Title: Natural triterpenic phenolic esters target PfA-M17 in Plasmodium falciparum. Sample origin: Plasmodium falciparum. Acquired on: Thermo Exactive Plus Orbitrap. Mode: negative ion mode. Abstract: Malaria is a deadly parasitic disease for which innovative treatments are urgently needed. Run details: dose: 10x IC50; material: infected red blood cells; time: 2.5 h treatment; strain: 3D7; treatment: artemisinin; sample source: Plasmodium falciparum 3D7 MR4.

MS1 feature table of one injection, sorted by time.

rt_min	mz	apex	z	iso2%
2.78	226.074	1.3e6	1	3
2.79	174.956	7.7e5	-	-
2.81	310.150	4.5e5	1	-
2.83	116.928	1.2e6	-	-
2.84	333.142	1.9e6	1	-
2.84	311.160	1.8e6	1	2
2.84	96.969	7.0e5	-	-
2.85	383.121	2.5e6	1	2
2.85	361.139	1.9e6	1	5
2.86	276.053	6.4e5	1	4
2.87	96.969	6.5e5	-	-
2.88	87.045	4.2e6	-	-
2.88	262.069	2.1e6	1	1
2.88	116.928	1.5e6	-	-
2.90	203.066	8.4e5	1	-
2.91	116.928	1.5e6	-	-
2.92	135.031	1.8e6	-	-
2.95	155.001	6.1e5	-	-
2.98	316.104	4.8e5	1	-
2.99	174.956	5.6e5	-	-
3.01	217.033	2.2e6	1	1
3.01	293.051	1.1e6	1	-
3.01	92.025	6.5e5	1	-
3.02	189.051	3.7e6	1	1
3.03	87.045	4.3e6	-	-
3.03	116.928	1.4e6	-	-
3.11	237.090	5.7e5	-	-
3.12	335.088	9.4e5	1	5
3.16	87.045	4.3e6	-	-
3.16	134.047	1.1e6	-	-
3.17	96.969	6.9e5	-	-
3.18	116.928	1.4e6	-	-
3.19	134.047	1.4e6	1	-
3.20	87.045	4.5e6	-	-
3.20	130.087	1.2e6	-	-
3.21	146.045	3.4e6	-	-
3.21	217.002	1.8e6	1	1
3.21	223.019	9.7e5	-	-
3.21	201.025	5.3e5	-	-
3.22	155.001	6.6e5	-	-
3.22	219.061	4.8e5	1	-
3.23	128.035	7.9e5	-	-
3.24	87.045	3.9e6	-	-
3.26	116.928	1.4e6	-	-
3.26	250.030	5.4e5	1	-
3.27	375.151	5.9e5	1	-
3.27	174.956	5.5e5	-	-
3.28	228.048	2.5e6	1	1
3.29	168.027	1.0e6	1	-
3.29	102.056	7.3e5	-	-
3.30	337.062	7.1e5	-	-
3.30	130.087	5.5e5	-	-
3.33	484.114	4.3e5	-	-
3.34	146.042	2.5e6	-	-
3.35	116.928	1.3e6	-	-
3.36	87.045	3.6e6	-	-
3.36	116.928	1.4e6	-	-
3.36	141.017	1.2e6	1	-
3.38	331.054	5.7e5	-	-
3.39	87.045	4.1e6	-	-
3.39	146.093	5.7e5	-	-
3.41	146.038	5.9e5	-	-
3.42	146.094	9.1e5	-	-
3.43	146.042	3.8e6	-	-
3.43	373.208	1.6e6	1	-
3.43	146.033	1.1e6	-	-
3.43	245.970	6.6e5	-	-
3.44	102.056	2.9e6	-	-
3.44	146.032	1.1e6	-	-
3.44	146.093	1.1e6	-	-
3.44	146.063	6.0e5	1	-
3.44	146.026	5.7e5	1	-
3.45	141.017	6.1e5	1	-
3.46	87.045	4.7e6	-	-
3.46	145.794	6.4e5	-	-
3.48	87.045	4.4e6	-	-
3.48	116.928	1.2e6	-	-
3.48	147.042	1.2e6	1	-
3.49	102.056	3.5e6	1	-
3.50	146.033	1.6e6	1	-
3.51	146.058	1.8e6	1	-
3.51	294.101	1.2e6	1	-
3.51	146.068	6.1e5	-	-
3.52	146.034	1.0e6	1	-
3.52	145.997	9.0e5	-	-
3.53	146.048	3.9e6	1	-
3.53	102.056	2.6e6	-	-
3.53	146.093	1.3e6	1	-
3.53	146.050	1.3e6	-	-
3.53	146.028	5.8e5	-	-
3.53	146.064	5.2e5	-	-
3.54	87.045	4.0e6	1	-
3.55	244.022	9.4e5	-	-
3.55	229.082	8.5e5	-	-
3.58	141.016	1.4e6	-	-
3.59	87.045	3.5e6	-	-
3.59	146.093	4.5e5	-	-
3.60	116.928	1.2e6	-	-
3.60	146.095	4.7e5	-	-
3.62	87.045	3.4e6	-	-
3.64	87.045	3.9e6	-	-
3.64	116.928	1.2e6	-	-
3.64	174.956	5.8e5	-	-
3.66	141.016	2.7e6	1	-
3.67	243.097	6.7e5	1	-
3.68	229.082	4.0e6	1	1
3.69	228.048	2.2e6	1	2
3.70	148.049	6.5e5	-	-
3.73	87.045	3.4e6	-	-
3.73	128.035	2.9e6	-	-
3.73	116.928	9.8e5	-	-
3.74	168.027	9.2e5	-	-
3.75	141.016	4.1e6	1	-
3.75	87.045	3.5e6	-	-
3.77	147.049	2.1e6	-	-
3.77	132.030	9.3e5	-	-
3.77	250.030	4.5e5	1	-
3.79	87.045	3.8e6	-	-
3.79	96.969	5.4e5	-	-
3.79	223.019	4.4e5	-	-
3.81	141.016	4.3e6	1	1
3.81	87.045	3.6e6	-	-
3.81	155.001	6.7e5	1	-
3.81	201.025	4.4e5	1	16
3.82	217.002	1.4e6	-	-
3.83	128.035	9.9e5	-	-
3.86	87.045	3.7e6	-	-
3.86	88.040	1.2e6	-	-
3.86	301.064	5.2e5	1	-
3.87	174.956	5.2e5	-	-
3.89	88.040	1.7e6	-	-
3.90	114.019	5.1e5	-	-
3.91	115.003	1.6e6	-	-
3.92	88.040	2.5e6	-	-
3.92	214.032	1.8e6	1	-
3.94	133.033	4.2e6	-	-
3.94	174.956	4.8e5	-	-
3.96	137.040	3.7e6	-	-
3.98	265.067	9.4e5	-	-
3.98	250.092	6.8e5	-	-
3.99	114.019	7.9e5	-	-
4.00	115.003	2.4e6	-	-
4.01	88.040	3.9e6	-	-
4.02	115.003	2.9e6	1	-
4.02	141.016	1.8e6	-	-
4.02	382.172	1.1e6	1	-
4.02	250.092	7.2e5	1	-
4.03	87.045	3.3e6	-	-
4.05	214.032	1.3e6	-	-
4.05	114.019	1.1e6	-	-
4.05	116.928	7.8e5	-	-
4.06	292.059	8.5e5	-	-
4.07	87.045	3.5e6	1	5
4.07	115.003	3.4e6	-	-
4.07	119.017	4.7e5	-	-
4.08	88.040	4.7e6	1	1
4.09	115.003	3.4e6	-	-
4.09	265.067	1.6e6	1	-
4.09	114.019	1.2e6	1	-
4.10	230.006	4.3e5	-	-
4.13	88.040	4.6e6	-	-
4.14	189.051	5.8e5	-	-
4.16	88.040	3.7e6	-	-
4.16	87.045	3.2e6	1	-
4.16	141.016	1.8e6	-	-
4.16	146.045	1.5e6	-	-
4.16	214.032	1.5e6	-	-
4.16	246.072	6.4e5	-	-
4.16	217.002	5.8e5	-	-
4.18	137.040	3.4e6	-	-
4.18	87.045	3.2e6	1	-
4.19	115.003	2.5e6	-	-
4.21	174.956	4.9e5	-	-
4.22	87.045	3.6e6	-	-
4.22	141.016	2.9e6	-	-
4.22	214.032	1.8e6	1	-
4.23	171.040	1.3e6	-	-
4.23	189.051	9.6e5	1	-
4.24	146.045	1.6e6	-	-
4.29	146.045	1.8e6	-	-
4.31	141.016	3.8e6	-	-
4.31	219.076	5.9e5	1	-
4.32	146.045	1.7e6	-	-
4.32	174.956	4.8e5	-	-
4.38	141.016	4.2e6	-	-
4.38	87.045	4.0e6	-	-
4.39	228.062	1.5e6	1	-
4.39	341.145	1.0e6	1	-
4.40	219.061	6.0e5	1	-
4.40	268.054	5.4e5	1	-
4.42	96.969	5.9e5	-	-
4.44	146.045	1.4e6	-	-
4.46	141.016	4.2e6	-	-
4.47	116.928	7.2e5	-	-
4.50	87.045	4.0e6	-	-
4.52	141.016	4.7e6	-	-
4.52	303.093	7.6e5	1	-
4.52	96.969	6.7e5	-	-
4.53	87.045	3.9e6	-	-
4.63	87.045	4.1e6	-	-
4.64	360.115	1.6e6	1	-
4.66	96.969	7.3e5	-	-
4.67	146.045	1.0e6	-	-
4.73	87.045	4.2e6	-	-
4.73	155.001	8.0e5	1	-
4.74	116.928	7.6e5	-	-
4.75	174.956	4.3e5	-	-
4.78	96.969	7.5e5	-	-
4.82	474.157	4.7e5	-	-
4.84	132.030	1.0e6	-	-
4.86	233.077	1.4e6	1	-
4.87	87.045	4.3e6	-	-
4.87	260.088	4.9e5	-	-
4.90	203.067	4.5e5	-	-
4.97	87.045	4.2e6	1	-
5.04	217.002	2.6e6	-	-
5.04	201.025	7.2e5	1	14
5.04	223.019	6.8e5	-	-
5.04	174.956	4.7e5	-	-
5.04	308.098	4.6e5	1	-
5.08	333.058	1.8e6	1	2
5.16	251.070	4.9e5	1	5
5.17	165.040	1.3e6	1	1
5.22	290.098	2.6e6	1	2
5.25	272.088	3.3e6	1	-
5.25	192.033	1.6e6	-	-
5.26	258.037	2.2e6	1	2
5.26	323.014	7.6e5	1	2
5.29	261.058	4.6e5	1	-
5.32	203.066	4.7e5	1	-
5.35	195.045	6.0e5	-	-
5.36	437.068	1.0e6	1	3
5.36	135.029	9.2e5	-	-
5.38	277.053	2.9e6	1	2
5.38	413.090	1.6e6	1	3
5.39	165.040	7.6e5	-	-
5.41	165.040	7.1e5	-	-
5.42	135.029	2.9e6	1	1
5.45	274.103	7.7e5	1	-
5.49	176.056	1.5e6	1	-
5.49	174.956	4.7e5	-	-
5.50	272.053	7.3e5	1	2
5.50	336.086	6.0e5	1	5
5.55	269.075	5.7e5	1	-
5.61	223.019	7.2e5	-	-
5.69	267.071	3.7e6	1	-
5.75	167.996	4.7e5	1	-
5.78	198.040	4.2e5	1	-
5.81	152.002	4.8e5	1	5
5.89	418.831	4.5e5	-	-
5.89	174.956	4.2e5	-	-
5.92	116.928	6.4e5	-	-
5.96	249.977	6.2e5	-	-
6.00	232.974	1.6e6	1	2
6.01	547.119	1.4e6	1	3
6.01	241.011	4.3e5	1	-
6.04	141.016	4.8e6	-	-
6.04	155.001	8.0e5	-	-
6.07	164.071	1.7e6	-	-
6.12	87.045	3.5e6	-	-
6.13	165.074	3.7e6	-	-
6.16	116.928	5.5e5	-	-
6.20	246.074	2.0e6	1	1
6.20	245.042	1.1e6	1	2
6.20	147.045	7.1e5	1	-
6.20	329.149	5.3e5	1	-
6.20	96.969	5.2e5	-	-
6.20	260.058	5.1e5	1	5
6.21	351.131	6.5e5	1	-
6.26	87.045	3.4e6	-	-
6.26	176.056	6.4e5	1	-
6.29	247.092	2.5e6	1	1
6.29	165.074	1.9e6	-	-
6.33	87.045	3.6e6	-	-
6.39	87.045	3.8e6	-	-
6.40	267.072	2.3e6	1	-
6.40	155.001	7.3e5	-	-
6.40	96.969	5.1e5	-	-
6.41	87.045	3.8e6	-	-
6.44	211.000	6.6e5	1	-
6.45	87.045	3.9e6	-	-
6.48	87.045	3.8e6	-	-
6.48	96.969	4.8e5	-	-
6.49	201.025	5.5e5	-	-
6.56	87.045	4.0e6	-	-
6.58	155.001	6.8e5	-	-
6.59	87.045	4.1e6	-	-
6.63	87.045	4.1e6	-	-
6.65	141.016	4.2e6	-	-
6.65	87.045	4.1e6	-	-
6.70	304.114	1.6e6	1	1
6.72	87.045	4.2e6	-	-
6.72	96.969	5.8e5	-	-
6.74	119.034	4.6e5	-	-
6.75	467.033	1.5e6	-	-
6.76	96.969	1.1e6	-	-
6.82	141.016	3.8e6	-	-
6.84	158.118	7.8e5	-	-
6.85	87.045	4.4e6	-	-
6.85	543.028	7.4e5	1	4
6.88	160.935	4.7e5	-	-
6.89	206.085	2.4e6	1	5
6.89	196.894	6.4e5	-	-
6.90	178.972	2.4e6	1	2
6.90	195.050	1.3e6	-	-
6.90	174.946	7.9e5	-	-
6.91	196.894	7.7e5	-	-
6.91	98.973	6.8e5	-	-
6.91	304.061	6.3e5	1	4
6.92	216.927	1.6e6	-	-
6.92	119.034	5.2e5	-	-
6.93	141.016	1.8e6	-	-
6.93	314.904	1.0e6	-	-
6.93	412.881	9.9e5	-	-
6.94	220.942	8.7e5	-	-
6.95	345.069	1.0e6	-	-
6.95	116.928	9.7e5	-	-
6.95	122.966	7.8e5	-	-
6.95	510.857	5.7e5	-	-
6.95	178.939	5.0e5	-	-
6.96	140.976	3.2e6	-	-
6.99	176.056	6.1e5	-	-
7.01	96.996	1.7e6	-	-
7.02	156.990	2.4e6	-	-
7.02	96.943	1.8e6	-	-
7.03	96.995	2.3e6	-	-
7.03	116.928	1.1e6	-	-
7.03	176.056	8.0e5	-	-
7.03	96.943	2.5e6	-	-
7.03	96.955	9.5e5	-	-
7.03	293.059	4.2e5	-	-
7.04	402.090	6.9e5	1	-
7.07	245.042	8.4e5	-	-
7.09	194.558	6.7e5	-	-
7.09	194.985	5.9e5	-	-
7.10	195.021	1.3e6	-	-
7.10	293.061	4.3e5	-	-
7.11	194.926	1.7e6	-	-
7.11	194.964	1.2e6	-	-
7.11	176.931	1.2e6	-	-
7.11	490.880	7.2e5	-	-
7.11	292.885	6.4e5	-	-
7.11	292.785	6.2e5	-	-
7.11	176.870	4.7e5	-	-
7.11	292.908	4.4e5	-	-
7.12	392.903	2.0e6	-	-
7.12	122.965	1.4e6	-	-
7.12	293.926	1.3e6	-	-
7.12	194.938	1.1e6	-	-
7.12	194.935	9.8e5	-	-
7.12	194.973	8.7e5	-	-
7.13	194.917	9.2e5	-	-
7.14	97.973	1.7e6	-	-
7.15	158.925	2.2e6	-	-
7.15	139.980	1.7e6	-	-
7.16	684.828	2.3e6	-	-
7.16	782.804	5.9e5	-	-
7.16	300.908	5.1e5	-	-
7.17	122.965	1.9e6	-	-
7.17	194.559	9.3e5	-	-
7.17	195.335	4.8e5	-	-
7.18	537.737	7.5e5	-	-
7.19	194.974	9.5e5	-	-
7.19	194.978	4.6e5	-	-
7.20	194.980	6.8e5	-	-
7.20	121.969	5.1e5	-	-
7.20	292.892	4.6e5	-	-
7.20	194.910	4.6e5	-	-
7.20	398.884	4.3e5	-	-
7.21	176.930	7.6e5	-	-
7.21	194.955	8.5e5	-	-
7.21	292.933	8.4e5	-	-
7.21	194.983	7.5e5	-	-
7.21	496.861	5.1e5	-	-
7.22	292.914	2.3e6	-	-
7.22	176.932	2.2e6	-	-
7.22	194.965	2.0e6	-	-
7.22	139.980	1.6e6	-	-
7.22	194.927	1.1e6	-	-
7.22	177.939	6.6e5	-	-
7.22	195.333	4.3e5	-	-
7.23	194.952	1.8e6	-	-
7.23	176.931	1.8e6	-	-
7.23	194.928	1.3e6	-	-
7.23	292.958	6.9e5	-	-
7.23	195.243	5.7e5	-	-
7.23	176.952	5.3e5	-	-
7.23	390.886	4.5e5	-	-
7.24	176.939	2.1e6	-	-
7.24	194.966	1.3e6	-	-
7.26	96.965	1.6e6	-	-
7.26	176.939	1.4e6	-	-
7.26	96.984	8.8e5	-	-
7.27	96.983	8.5e5	-	-
7.29	220.942	1.4e6	-	-
7.30	132.946	7.5e5	-	-
7.31	194.912	4.9e5	-	-
7.33	292.915	1.2e6	-	-
7.34	140.986	1.0e6	1	-
7.35	122.965	1.3e6	-	-
